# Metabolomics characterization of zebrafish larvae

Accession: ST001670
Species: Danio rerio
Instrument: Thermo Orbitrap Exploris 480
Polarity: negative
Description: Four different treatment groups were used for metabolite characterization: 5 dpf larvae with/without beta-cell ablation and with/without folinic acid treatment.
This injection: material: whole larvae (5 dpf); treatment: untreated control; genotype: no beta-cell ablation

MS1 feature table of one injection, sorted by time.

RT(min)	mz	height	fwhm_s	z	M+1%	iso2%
2.69	222.017	5.2e5	5	-	-	-
2.69	859.532	4.3e5	12	1	80	-
2.69	196.502	3.1e5	5	-	-	-
2.69	229.108	2.6e5	7	-	-	-
2.69	303.681	2.6e5	3	-	-	-
2.69	98.172	2.4e5	7	-	-	-
2.69	200.002	2.4e5	5	-	-	-
2.69	287.198	2.2e5	5	-	-	-
2.69	179.844	2.2e5	5	-	-	-
2.69	196.998	1.8e5	5	-	-	-
2.69	431.229	1.8e5	5	-	-	-
2.69	391.285	1.8e5	5	-	-	-
2.69	251.981	1.6e5	4	-	-	-
2.69	260.780	1.6e5	12	-	-	-
2.69	258.938	1.5e5	5	-	-	-
2.69	249.983	1.4e5	3	-	-	-
2.69	98.283	1.2e5	10	-	-	-
2.69	187.061	1.2e5	5	-	-	-
2.69	429.095	1.1e5	3	-	-	-
2.69	325.083	9.6e4	5	-	-	-
2.69	427.097	8.0e4	3	-	-	-
2.69	749.524	7.8e4	10	-	-	-
2.69	784.641	6.2e4	12	-	-	-
2.70	171.848	4.5e5	9	-	-	-
2.70	167.028	2.2e5	5	-	-	-
2.70	226.761	2.0e5	7	-	-	-
2.70	225.017	1.9e5	5	-	-	-
2.70	181.842	1.7e5	6	-	-	-
2.70	393.007	1.7e5	4	-	-	-
2.70	225.008	1.5e5	5	-	-	-
2.70	260.936	1.4e5	3	-	-	-
2.70	290.143	1.2e5	4	-	-	-
2.70	296.962	1.2e5	7	-	-	-
2.70	176.850	1.1e5	5	-	-	-
2.70	239.033	1.0e5	4	-	-	-
2.71	246.992	5.5e5	5	-	-	-
2.71	401.161	3.4e5	4	1	29	-
2.71	787.652	3.2e5	18	-	-	-
2.71	311.698	2.7e5	9	-	-	-
2.71	278.107	1.7e5	10	-	-	-
2.71	333.192	1.6e5	5	-	-	-
2.71	201.041	1.4e5	8	-	-	-
2.71	256.784	1.2e5	11	-	-	-
2.71	298.959	1.0e5	8	-	-	-
2.71	309.700	1.0e5	8	-	-	-
2.71	872.536	7.9e4	12	-	-	-
2.71	822.526	7.8e4	19	-	-	-
2.71	342.059	6.9e4	4	-	-	-
2.71	332.560	6.9e4	4	-	-	-
2.71	384.102	6.1e4	3	-	-	-
2.72	747.519	5.7e5	16	-	-	-
2.72	313.696	3.0e5	9	-	-	-
2.72	301.166	2.9e5	5	-	-	-
2.72	216.981	2.7e5	4	-	-	-
2.72	92.727	2.7e5	12	-	-	-
2.72	336.149	2.6e5	5	1	19	-
2.72	786.649	2.3e5	14	-	-	-
2.72	258.782	2.1e5	13	-	-	-
2.72	507.202	2.1e5	7	1	32	-
2.72	299.186	2.0e5	7	-	-	-
2.72	397.114	1.8e5	5	1	28	-
2.72	226.021	1.8e5	5	-	-	-
2.72	387.145	1.7e5	5	-	-	-
2.72	519.259	1.4e5	5	-	-	-
2.72	409.116	1.3e5	5	-	-	-
2.72	92.838	1.3e5	7	-	-	-
2.72	411.114	1.3e5	5	-	-	-
2.72	315.694	1.2e5	7	-	-	-
2.72	283.244	1.0e5	15	-	-	-
2.72	309.101	8.8e4	3	-	-	-
2.72	283.280	7.9e4	5	-	-	-
2.72	327.175	7.4e4	8	-	-	-
2.73	264.935	4.1e5	5	-	-	-
2.73	187.134	3.8e5	4	-	-	-
2.73	266.933	3.7e5	6	-	-	-
2.73	167.035	1.8e5	5	-	-	-
2.73	165.056	1.3e5	11	-	-	-
2.73	368.012	1.2e5	4	-	-	-
2.73	292.094	1.1e5	3	-	-	-
2.73	417.213	8.9e4	3	-	-	-
2.73	163.040	8.1e4	3	-	-	-
2.73	322.133	7.6e4	9	-	-	-
2.73	138.050	7.3e4	5	-	-	-
2.74	140.986	5.6e5	7	-	-	-
2.74	184.001	5.0e5	7	-	-	-
2.74	183.502	3.1e5	4	-	-	-
2.74	165.019	2.5e5	16	-	-	-
2.74	269.140	2.2e5	14	-	-	-
2.74	243.087	1.7e5	7	-	-	-
2.74	334.133	1.6e5	6	-	-	-
2.74	300.939	1.5e5	6	-	-	-
2.74	392.084	1.5e5	4	-	-	-
2.74	298.941	1.3e5	9	-	-	-
2.74	173.046	1.2e5	6	-	-	-
2.74	270.117	9.3e4	10	-	-	-
2.74	174.086	9.1e4	7	-	-	-
2.74	240.161	8.6e4	3	-	-	-
2.74	313.050	7.0e4	5	-	-	-
2.74	331.176	6.3e4	8	-	-	-
2.76	186.067	2.9e5	5	-	-	-
2.76	189.077	2.5e5	4	-	-	-
2.76	519.202	2.4e5	7	1	31	-
2.76	247.003	2.1e5	4	-	-	-
2.76	117.092	1.9e5	3	-	-	-
2.76	329.233	1.8e5	5	-	-	-
2.76	243.124	1.7e5	12	-	-	-
2.76	285.171	1.4e5	6	-	-	-
2.76	225.113	1.2e5	12	-	-	-
2.76	331.140	8.8e4	9	-	-	-
2.76	214.029	8.1e4	3	-	-	-
2.77	286.969	2.6e5	6	-	-	-
2.77	275.150	2.5e5	4	-	-	-
2.77	215.092	2.3e5	6	-	-	-
2.77	327.274	2.0e5	16	-	-	-
2.77	216.263	1.7e5	5	-	-	-
2.77	155.108	1.5e5	4	-	-	-
2.77	265.110	1.4e5	5	-	-	-
2.77	871.531	1.3e5	18	-	-	-
2.77	347.207	1.2e5	5	-	-	-
2.77	200.031	1.1e5	3	-	-	-
2.77	132.929	9.1e4	18	-	-	-
2.77	127.004	8.4e4	6	-	-	-
2.77	159.894	6.5e4	47	-	-	-
2.78	183.103	6.3e5	7	-	-	-
2.78	211.134	4.9e5	5	-	-	-
2.78	255.124	4.6e5	5	1	19	-
2.78	216.012	3.5e5	5	2	19	-
2.78	311.071	2.6e5	4	-	-	-
2.78	145.087	1.9e5	14	-	-	-
2.78	143.483	1.5e5	5	-	-	-
2.78	197.082	1.4e5	5	-	-	-
2.78	188.002	1.2e5	5	-	-	-
2.78	153.086	1.2e5	9	-	-	-
2.78	379.252	1.1e5	17	-	-	-
2.78	143.979	1.0e5	5	-	-	-
2.78	316.991	9.7e4	3	-	-	-
2.78	203.056	5.9e4	21	-	-	-
2.78	288.128	5.8e4	5	-	-	-
2.79	101.024	6.5e5	5	-	-	-
2.79	309.280	6.1e5	13	1	25	-
2.79	241.108	4.4e5	6	1	14	-
2.79	193.051	4.3e5	3	-	-	-
2.79	475.066	3.2e5	4	1	20	-
2.79	300.156	2.9e5	5	-	-	-
2.79	170.082	2.8e5	4	-	-	-
2.79	294.062	2.4e5	3	-	-	-
2.79	287.150	2.2e5	7	-	-	-
2.79	182.082	2.0e5	4	-	-	-
2.79	192.034	1.8e5	4	-	-	-
2.79	224.060	1.8e5	3	-	-	-
2.79	250.075	1.7e5	4	-	-	-
2.79	537.213	1.7e5	5	-	-	-
2.79	112.015	1.5e5	8	-	-	-
2.79	773.534	1.4e5	20	1	59	-
2.79	273.134	1.4e5	11	-	-	-
2.79	547.295	1.4e5	5	-	-	-
2.79	267.748	1.4e5	9	-	-	-
2.79	545.279	1.4e5	3	-	-	-
2.79	303.137	1.1e5	3	-	-	-
2.79	245.176	9.7e4	5	-	-	-
2.79	897.548	9.7e4	14	-	-	-
2.79	156.041	8.6e4	5	-	-	-
2.79	332.117	7.5e4	5	-	-	-
2.79	391.197	7.4e4	5	-	-	-
2.79	190.949	7.3e4	3	-	-	-
2.79	301.202	6.9e4	18	-	-	-
2.79	419.228	6.5e4	4	-	-	-
2.79	219.087	6.4e4	5	-	-	-
2.79	147.946	6.1e4	18	-	-	-
2.79	292.123	6.0e4	5	-	-	-
2.79	212.023	5.8e4	3	-	-	-
2.80	88.004	4.6e5	28	-	-	-
2.80	399.145	3.8e5	5	1	29	-
2.80	204.067	3.2e5	4	-	-	-
2.80	222.029	2.7e5	5	-	-	-
2.80	571.117	2.7e5	3	-	-	-
2.80	265.978	2.5e5	4	-	-	-
2.80	550.279	1.5e5	5	-	-	-
2.80	364.122	1.4e5	4	-	-	-
2.80	216.088	1.2e5	5	-	-	-
2.80	269.746	1.1e5	9	-	-	-
2.80	226.145	1.1e5	3	-	-	-
2.80	477.249	1.1e5	3	-	-	-
2.80	810.526	9.7e4	26	-	-	-
2.80	265.750	8.7e4	7	-	-	-
2.80	273.171	7.2e4	9	-	-	-
2.80	315.145	6.9e4	11	-	-	-
2.80	71.264	6.9e4	3	-	-	-
2.80	477.590	6.5e4	7	-	-	-
2.81	265.075	3.1e5	7	-	-	-
2.81	246.073	2.7e5	4	-	-	-
2.81	267.976	2.4e5	4	-	-	-
2.81	168.041	1.9e5	4	-	-	-
2.81	143.071	1.1e5	8	-	-	-
2.81	236.093	1.1e5	3	-	-	-
2.81	220.055	1.0e5	3	-	-	-
2.81	224.026	9.4e4	3	-	-	-
2.81	207.103	5.9e4	5	-	-	-
2.82	188.531	5.4e5	4	2	23	-
2.82	264.091	4.4e5	5	-	-	-
